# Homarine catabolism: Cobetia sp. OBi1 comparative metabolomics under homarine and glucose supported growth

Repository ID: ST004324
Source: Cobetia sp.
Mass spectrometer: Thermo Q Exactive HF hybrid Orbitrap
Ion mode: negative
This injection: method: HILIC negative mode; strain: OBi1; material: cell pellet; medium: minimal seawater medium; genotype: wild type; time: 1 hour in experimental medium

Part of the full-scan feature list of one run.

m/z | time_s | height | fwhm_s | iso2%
199.170 | 658 | 6.4e4 | 36 | -
189.077 | 658 | 6.2e4 | 7 | -
116.024 | 658 | 6.0e4 | 5 | -
187.062 | 658 | 5.6e4 | 20 | -
111.007 | 658 | 4.4e4 | 11 | -
144.037 | 658 | 4.2e4 | 10 | -
92.049 | 659 | 1.9e5 | 70 | -
140.985 | 659 | 1.6e5 | 48 | -
130.040 | 659 | 1.4e5 | 21 | -
69.008 | 659 | 8.1e4 | 30 | -
118.979 | 659 | 8.1e4 | 14 | -
146.071 | 659 | 7.0e4 | 10 | -
141.016 | 659 | 6.9e4 | 20 | -
128.009 | 659 | 4.6e4 | 15 | -
112.014 | 659 | 3.8e4 | 12 | -
258.081 | 659 | 3.2e4 | 6 | -
115.039 | 660 | 1.0e5 | 177 | -
125.023 | 660 | 8.8e4 | 25 | -
239.023 | 660 | 6.8e4 | 9 | -
97.028 | 660 | 5.6e4 | 20 | -
214.081 | 661 | 2.6e5 | 19 | -
154.061 | 661 | 1.1e5 | 29 | -
78.966 | 661 | 9.4e4 | 19 | -
162.048 | 661 | 6.4e4 | 20 | -
206.163 | 661 | 6.3e4 | 23 | -
97.972 | 661 | 5.3e4 | 8 | -
211.082 | 661 | 4.5e4 | 14 | -
127.014 | 661 | 4.4e4 | 7 | -
123.019 | 661 | 4.1e4 | 26 | -
146.035 | 661 | 3.3e4 | 16 | -
96.984 | 662 | 3.0e5 | 86 | -
95.220 | 662 | 4.3e4 | 22 | -
158.016 | 662 | 4.1e4 | 20 | -
123.008 | 662 | 3.9e4 | 12 | -
429.504 | 662 | 3.7e4 | 8 | -
158.058 | 663 | 1.9e5 | 13 | -
179.043 | 663 | 1.6e5 | 15 | -
213.017 | 663 | 1.3e5 | 14 | -
93.045 | 663 | 9.9e4 | 13 | -
409.005 | 663 | 7.8e4 | 14 | -
212.017 | 663 | 7.6e4 | 63 | -
361.007 | 663 | 6.6e4 | 12 | -
61.005 | 663 | 5.2e4 | 15 | -
94.740 | 663 | 3.8e4 | 24 | -
337.113 | 664 | 2.8e5 | 12 | -
346.056 | 664 | 1.2e5 | 16 | -
315.131 | 664 | 7.8e4 | 9 | -
148.990 | 664 | 7.0e4 | 15 | -
129.030 | 664 | 6.0e4 | 27 | -
99.044 | 664 | 6.0e4 | 24 | -
351.041 | 664 | 5.7e4 | 18 | -
139.050 | 664 | 5.6e4 | 20 | -
317.000 | 664 | 5.0e4 | 15 | -
169.098 | 664 | 4.3e4 | 13 | -
160.051 | 664 | 3.8e4 | 15 | -
120.030 | 664 | 3.4e4 | 13 | -
157.097 | 664 | 3.4e4 | 9 | -
89.013 | 664 | 3.2e4 | 16 | -
95.984 | 665 | 6.0e4 | 24 | -
94.962 | 667 | 6.7e4 | 34 | -
143.045 | 667 | 5.6e4 | 20 | -
210.931 | 668 | 1.2e5 | 17 | -
298.990 | 668 | 7.7e4 | 18 | -
284.099 | 668 | 6.5e4 | 9 | -
90.009 | 668 | 6.5e4 | 24 | -
134.864 | 668 | 5.2e4 | 25 | -
293.176 | 668 | 4.8e4 | 12 | -
171.138 | 668 | 4.8e4 | 35 | -
221.012 | 668 | 4.2e4 | 9 | -
234.921 | 668 | 3.4e4 | 5 | -
137.940 | 669 | 2.9e5 | 126 | -
540.054 | 669 | 1.5e5 | 12 | -
235.953 | 669 | 1.3e5 | 15 | -
74.993 | 670 | 8.5e4 | 21 | -
111.008 | 670 | 5.4e4 | 17 | -
107.037 | 670 | 5.0e4 | 18 | -
241.044 | 670 | 4.2e4 | 11 | -
235.121 | 670 | 3.2e4 | 9 | -
174.954 | 670 | 2.8e5 | 15 | -
194.905 | 670 | 2.7e5 | 26 | -
310.902 | 670 | 1.5e5 | 8 | -
194.939 | 670 | 1.3e5 | 12 | -
155.946 | 670 | 1.1e5 | 15 | -
278.001 | 670 | 1.0e5 | 6 | -
375.042 | 670 | 9.0e4 | 8 | -
156.943 | 670 | 8.4e4 | 8 | -
177.033 | 670 | 6.9e4 | 19 | -
117.928 | 670 | 6.7e4 | 19 | -
313.931 | 670 | 5.3e4 | 14 | -
61.010 | 670 | 5.2e4 | 8 | -
311.902 | 670 | 5.1e4 | 8 | -
341.109 | 670 | 5.0e4 | 12 | -
133.059 | 670 | 4.9e4 | 9 | -
61.036 | 670 | 4.7e4 | 6 | -
165.077 | 670 | 3.7e4 | 11 | -
272.883 | 670 | 3.5e4 | 16 | -
239.140 | 670 | 3.1e4 | 6 | -
134.046 | 670 | 3.1e4 | 6 | -
176.025 | 671 | 2.1e5 | 21 | -
292.892 | 671 | 9.5e4 | 9 | -
233.924 | 671 | 7.3e4 | 8 | -
286.912 | 671 | 6.0e4 | 17 | -
112.014 | 671 | 5.7e4 | 19 | -
172.007 | 671 | 3.7e4 | 10 | -
215.082 | 671 | 3.6e4 | 13 | -
108.038 | 671 | 3.5e4 | 10 | -
108.019 | 672 | 7.7e4 | 18 | -
84.019 | 672 | 6.1e4 | 21 | -
131.035 | 673 | 1.5e5 | 11 | -
122.035 | 673 | 1.5e5 | 7 | -
198.078 | 673 | 6.4e4 | 19 | -
144.056 | 673 | 5.4e4 | 20 | -
439.998 | 673 | 3.7e4 | 6 | -
120.019 | 673 | 3.6e4 | 10 | -
171.067 | 674 | 1.3e5 | 24 | -
90.970 | 674 | 6.2e4 | 31 | -
93.523 | 674 | 3.8e4 | 9 | -
116.024 | 675 | 6.4e4 | 16 | -
108.056 | 675 | 5.6e4 | 19 | -
172.062 | 675 | 4.6e4 | 23 | -
140.993 | 675 | 3.5e4 | 21 | -
135.055 | 675 | 3.3e4 | 24 | -
362.022 | 676 | 6.1e4 | 8 | -
100.076 | 676 | 5.1e4 | 10 | -
61.008 | 676 | 4.9e4 | 8 | -
388.014 | 677 | 2.2e5 | 10 | -
170.045 | 677 | 1.9e5 | 9 | -
93.000 | 677 | 4.1e4 | 16 | -
84.027 | 677 | 4.0e4 | 19 | -
140.046 | 677 | 3.8e4 | 11 | -
231.099 | 677 | 3.5e4 | 7 | -
236.030 | 678 | 7.1e4 | 12 | -
326.109 | 678 | 6.4e4 | 14 | -
214.832 | 678 | 3.2e4 | 7 | -
140.011 | 679 | 9.1e4 | 9 | -
109.941 | 679 | 5.6e4 | 62 | -
383.084 | 680 | 2.7e5 | 12 | -
429.104 | 680 | 2.2e5 | 7 | -
241.012 | 680 | 2.0e5 | 10 | -
129.018 | 680 | 1.4e5 | 6 | -
451.087 | 680 | 8.9e4 | 10 | -
346.872 | 680 | 7.8e4 | 35 | -
195.906 | 680 | 6.7e4 | 24 | -
405.065 | 680 | 4.6e4 | 7 | -
322.008 | 680 | 3.6e4 | 7 | -
321.012 | 681 | 7.2e4 | 8 | -
465.991 | 681 | 6.6e4 | 6 | -
97.972 | 682 | 4.0e4 | 12 | -
116.933 | 683 | 1.3e5 | 219 | -
103.014 | 683 | 4.7e4 | 32 | -
337.906 | 684 | 3.0e5 | 57 | -
186.025 | 684 | 1.5e5 | 12 | -
138.019 | 684 | 1.5e5 | 243 | -
254.698 | 684 | 9.6e4 | 16 | -
294.103 | 684 | 8.5e4 | 9 | -
146.503 | 685 | 1.8e5 | 13 | -
339.904 | 685 | 1.4e5 | 106 | -
121.040 | 685 | 8.8e4 | 64 | -
169.030 | 685 | 6.0e4 | 18 | -
139.937 | 685 | 5.6e4 | 42 | -
116.034 | 685 | 5.2e4 | 16 | -
146.077 | 686 | 2.8e5 | 14 | -
121.051 | 686 | 2.0e5 | 4 | -
122.035 | 686 | 1.4e5 | 5 | -
177.077 | 686 | 9.1e4 | 7 | -
212.132 | 686 | 7.6e4 | 37 | -
249.970 | 686 | 6.0e4 | 65 | -
61.017 | 687 | 2.5e5 | 6 | -
568.205 | 687 | 1.4e5 | 11 | -
307.080 | 687 | 1.1e5 | 12 | -
245.971 | 687 | 9.6e4 | 14 | -
382.551 | 687 | 8.9e4 | 20 | -
129.091 | 687 | 8.6e4 | 76 | -
129.018 | 688 | 2.5e5 | 13 | -
487.366 | 688 | 1.5e5 | 15 | -
487.344 | 688 | 1.2e5 | 15 | -
331.055 | 688 | 1.0e5 | 13 | -
61.036 | 688 | 9.6e4 | 18 | -
78.966 | 688 | 7.4e4 | 57 | -
114.935 | 689 | 2.6e5 | 37 | -
74.024 | 689 | 2.5e5 | 16 | -
61.998 | 689 | 1.7e5 | 22 | -
145.589 | 689 | 1.7e5 | 12 | -
100.039 | 689 | 1.4e5 | 15 | -
501.206 | 689 | 1.1e5 | 12 | -
61.027 | 689 | 9.0e4 | 41 | -
103.052 | 689 | 8.0e4 | 14 | -
116.071 | 689 | 7.7e4 | 10 | -
296.038 | 690 | 1.4e5 | 19 | -
227.048 | 690 | 9.4e4 | 20 | -
399.155 | 690 | 8.8e4 | 10 | -
129.031 | 690 | 7.0e4 | 12 | -
502.207 | 690 | 6.9e4 | 9 | -
357.134 | 690 | 6.1e4 | 8 | -
199.170 | 690 | 5.8e4 | 17 | -
122.024 | 691 | 1.0e5 | 68 | -
164.010 | 691 | 5.6e4 | 4 | -
201.981 | 691 | 5.5e4 | 9 | -
499.199 | 692 | 2.4e5 | 11 | -
125.899 | 692 | 1.9e5 | 47 | -
131.035 | 693 | 1.1e5 | 4 | -
184.001 | 693 | 9.7e4 | 19 | -
145.061 | 694 | 7.0e4 | 39 | -
191.019 | 694 | 4.3e4 | 11 | -
101.034 | 694 | 3.9e4 | 6 | -
258.038 | 694 | 7.4e4 | 9 | -
196.054 | 694 | 6.3e4 | 13 | -
243.099 | 694 | 6.2e4 | 14 | -
171.019 | 694 | 5.3e4 | 36 | -
247.094 | 694 | 3.6e4 | 6 | -
416.145 | 695 | 7.6e4 | 10 | -
326.109 | 695 | 4.5e4 | 6 | -
188.962 | 696 | 1.3e5 | 10 | -
465.142 | 696 | 9.1e4 | 10 | -
98.024 | 697 | 3.0e5 | 166 | -
122.035 | 697 | 1.3e5 | 10 | -
266.940 | 697 | 1.0e5 | 13 | -
389.126 | 697 | 6.5e4 | 9 | -
359.045 | 697 | 3.7e4 | 6 | -
322.007 | 697 | 3.6e4 | 8 | -
131.035 | 698 | 2.0e5 | 5 | -
337.063 | 698 | 1.1e5 | 22 | -
397.988 | 698 | 9.0e4 | 28 | -
522.184 | 698 | 5.4e4 | 6 | -
572.223 | 698 | 5.0e4 | 6 | -
202.073 | 698 | 4.9e4 | 7 | -
94.996 | 698 | 4.8e4 | 43 | -
330.060 | 698 | 4.1e4 | 8 | -
216.089 | 698 | 3.5e4 | 8 | -
311.169 | 698 | 3.1e4 | 6 | -
166.061 | 698 | 3.0e4 | 15 | -
194.905 | 699 | 2.9e5 | 30 | -
486.187 | 699 | 1.8e5 | 9 | -
108.529 | 699 | 1.4e5 | 8 | -
280.020 | 699 | 7.2e4 | 15 | -
94.962 | 699 | 4.6e4 | 26 | -
143.034 | 699 | 3.9e4 | 45 | -
208.020 | 699 | 3.5e4 | 7 | -
118.050 | 700 | 2.3e5 | 12 | -
156.066 | 700 | 1.3e5 | 9 | -
392.032 | 700 | 7.0e4 | 10 | -
301.065 | 701 | 1.7e5 | 10 | -
88.987 | 701 | 6.0e4 | 10 | -
160.061 | 702 | 8.8e4 | 8 | -
201.059 | 702 | 8.8e4 | 9 | -
114.055 | 702 | 4.6e4 | 19 | -
112.014 | 702 | 4.3e4 | 11 | -
240.049 | 702 | 3.5e4 | 6 | -
305.996 | 703 | 2.8e5 | 12 | -
114.019 | 703 | 1.7e5 | 24 | -
287.050 | 704 | 1.9e5 | 10 | -
122.035 | 704 | 1.3e5 | 12 | -
154.011 | 705 | 2.7e5 | 11 | -
115.003 | 705 | 2.2e5 | 15 | -
133.026 | 705 | 4.5e4 | 10 | -
227.067 | 705 | 3.5e4 | 6 | -
245.078 | 707 | 1.0e5 | 12 | -
194.004 | 707 | 6.7e4 | 13 | -
132.867 | 707 | 6.0e4 | 38 | -
348.870 | 707 | 4.7e4 | 14 | -
323.047 | 707 | 3.4e4 | 12 | -
157.061 | 707 | 3.2e4 | 17 | -
383.973 | 708 | 9.3e4 | 11 | -
227.052 | 708 | 4.5e4 | 14 | -
143.070 | 708 | 3.8e4 | 11 | -
327.977 | 708 | 3.7e4 | 11 | -
329.108 | 708 | 3.4e4 | 5 | -
98.060 | 709 | 1.4e5 | 11 | -
196.070 | 709 | 5.4e4 | 13 | -
316.016 | 710 | 4.7e4 | 11 | -
242.052 | 710 | 3.5e4 | 9 | -
174.040 | 710 | 3.4e4 | 10 | -
135.030 | 710 | 3.3e4 | 8 | -
131.035 | 711 | 1.3e5 | 5 | -
174.961 | 711 | 5.5e4 | 18 | -
94.962 | 711 | 4.8e4 | 41 | -
203.067 | 711 | 4.8e4 | 18 | -
300.049 | 713 | 2.6e5 | 13 | -
348.054 | 713 | 3.8e4 | 8 | -
114.935 | 714 | 2.0e5 | 28 | -
310.902 | 714 | 1.4e5 | 27 | -
233.924 | 714 | 5.5e4 | 13 | -
234.921 | 714 | 4.0e4 | 13 | -
271.023 | 714 | 3.6e4 | 12 | -
159.029 | 714 | 3.6e4 | 29 | -
332.884 | 714 | 3.5e4 | 9 | -
211.001 | 715 | 1.3e5 | 15 | -
156.943 | 715 | 7.0e4 | 15 | -
292.892 | 715 | 6.9e4 | 24 | -
311.902 | 715 | 3.5e4 | 12 | -
154.086 | 715 | 3.3e4 | 9 | -
174.954 | 716 | 2.4e5 | 56 | -
166.054 | 716 | 2.3e5 | 123 | -
155.946 | 716 | 1.1e5 | 18 | -
212.019 | 716 | 6.0e4 | 9 | -
154.061 | 716 | 5.7e4 | 54 | -
336.899 | 716 | 4.8e4 | 45 | -
290.068 | 716 | 3.1e4 | 8 | -
235.953 | 717 | 1.5e5 | 66 | -
429.125 | 717 | 9.1e4 | 12 | -
210.931 | 717 | 6.9e4 | 21 | -
232.924 | 718 | 3.0e5 | 20 | -
286.912 | 718 | 5.0e4 | 15 | -
326.961 | 718 | 3.6e4 | 13 | -
88.987 | 718 | 3.5e4 | 8 | -
162.067 | 719 | 1.3e5 | 26 | -
133.040 | 719 | 6.3e4 | 12 | -
174.067 | 719 | 4.4e4 | 10 | -
140.993 | 719 | 4.0e4 | 25 | -
296.086 | 721 | 5.5e4 | 13 | -
98.035 | 721 | 4.4e4 | 16 | -
531.242 | 721 | 4.2e4 | 11 | -
122.035 | 722 | 2.1e5 | 7 | -
148.112 | 722 | 1.3e5 | 27 | -
157.011 | 722 | 8.3e4 | 60 | -
192.988 | 722 | 6.1e4 | 17 | -
170.027 | 722 | 4.6e4 | 7 | -
325.184 | 722 | 4.6e4 | 6 | -
179.056 | 722 | 4.2e4 | 22 | -
229.083 | 722 | 3.6e4 | 11 | -
227.202 | 722 | 3.6e4 | 25 | -
258.080 | 722 | 3.4e4 | 17 | -
120.056 | 723 | 2.8e5 | 14 | -
141.000 | 723 | 2.7e5 | 128 | -
136.051 | 723 | 2.5e5 | 18 | -
105.045 | 723 | 2.3e5 | 26 | -
134.035 | 723 | 2.3e5 | 12 | -
131.035 | 723 | 2.3e5 | 7 | -
130.040 | 723 | 2.3e5 | 6 | -
163.062 | 723 | 2.2e5 | 10 | -
95.024 | 723 | 2.1e5 | 7 | -
118.040 | 723 | 2.0e5 | 18 | -
121.051 | 723 | 2.0e5 | 10 | -
157.051 | 723 | 1.9e5 | 5 | -
97.040 | 723 | 1.8e5 | 53 | -
123.055 | 723 | 1.8e5 | 81 | -
110.035 | 723 | 1.7e5 | 9 | -
150.066 | 723 | 1.5e5 | 18 | -
124.051 | 723 | 1.5e5 | 42 | -
159.067 | 723 | 1.3e5 | 31 | -
96.008 | 723 | 1.3e5 | 108 | -
186.078 | 723 | 1.3e5 | 17 | -
146.024 | 723 | 1.2e5 | 131 | -
93.008 | 723 | 1.2e5 | 5 | -
93.019 | 723 | 1.1e5 | 9 | -
283.639 | 723 | 9.4e4 | 135 | -
189.078 | 723 | 9.4e4 | 17 | -
149.046 | 723 | 8.4e4 | 17 | -
96.056 | 723 | 8.2e4 | 29 | -
313.931 | 723 | 7.6e4 | 24 | -
61.027 | 723 | 7.2e4 | 16 | -
94.029 | 723 | 7.0e4 | 34 | -
173.046 | 723 | 6.2e4 | 23 | -
187.062 | 723 | 6.2e4 | 24 | -
120.019 | 723 | 6.0e4 | 6 | -
190.073 | 723 | 5.9e4 | 5 | -
283.629 | 723 | 5.9e4 | 173 | -
111.008 | 723 | 5.7e4 | 34 | -
202.073 | 723 | 5.5e4 | 22 | -
138.030 | 723 | 5.0e4 | 36 | -
158.046 | 723 | 4.4e4 | 12 | -
225.089 | 723 | 4.3e4 | 9 | -
210.079 | 723 | 4.2e4 | 8 | -
111.030 | 723 | 3.7e4 | 6 | -
80.974 | 723 | 3.5e4 | 6 | -
300.904 | 723 | 3.1e4 | 12 | -
86.024 | 724 | 2.6e5 | 72 | -
82.029 | 724 | 2.6e5 | 52 | -
66.009 | 724 | 2.5e5 | 5 | -
99.019 | 724 | 1.9e5 | 43 | -
90.009 | 724 | 1.9e5 | 5 | -
92.049 | 724 | 1.9e5 | 119 | -
133.051 | 724 | 1.7e5 | 17 | -
76.987 | 724 | 1.5e5 | 11 | -
76.003 | 724 | 1.3e5 | 15 | -
138.066 | 724 | 1.2e5 | 23 | -
69.008 | 724 | 1.2e5 | 16 | -
65.997 | 724 | 1.1e5 | 46 | -
134.046 | 724 | 9.2e4 | 14 | -
125.035 | 724 | 9.0e4 | 85 | -
116.024 | 724 | 8.2e4 | 5 | -
144.056 | 724 | 7.7e4 | 12 | -
104.024 | 724 | 6.8e4 | 7 | -
84.019 | 724 | 6.2e4 | 25 | -
161.082 | 724 | 6.1e4 | 11 | -
227.053 | 724 | 5.9e4 | 50 | -
139.050 | 724 | 5.4e4 | 32 | -
293.176 | 724 | 5.2e4 | 51 | -
150.030 | 724 | 5.0e4 | 10 | -
160.062 | 724 | 4.8e4 | 7 | -
248.078 | 724 | 4.5e4 | 10 | -
201.078 | 724 | 4.5e4 | 13 | -
134.972 | 724 | 4.1e4 | 31 | -
127.014 | 724 | 3.8e4 | 10 | -
93.045 | 724 | 3.5e4 | 14 | -
176.929 | 724 | 3.1e4 | 12 | -
208.934 | 725 | 2.0e5 | 5 | -
78.918 | 725 | 1.2e5 | 6 | -
108.019 | 725 | 1.0e5 | 11 | -
169.011 | 725 | 7.8e4 | 9 | -
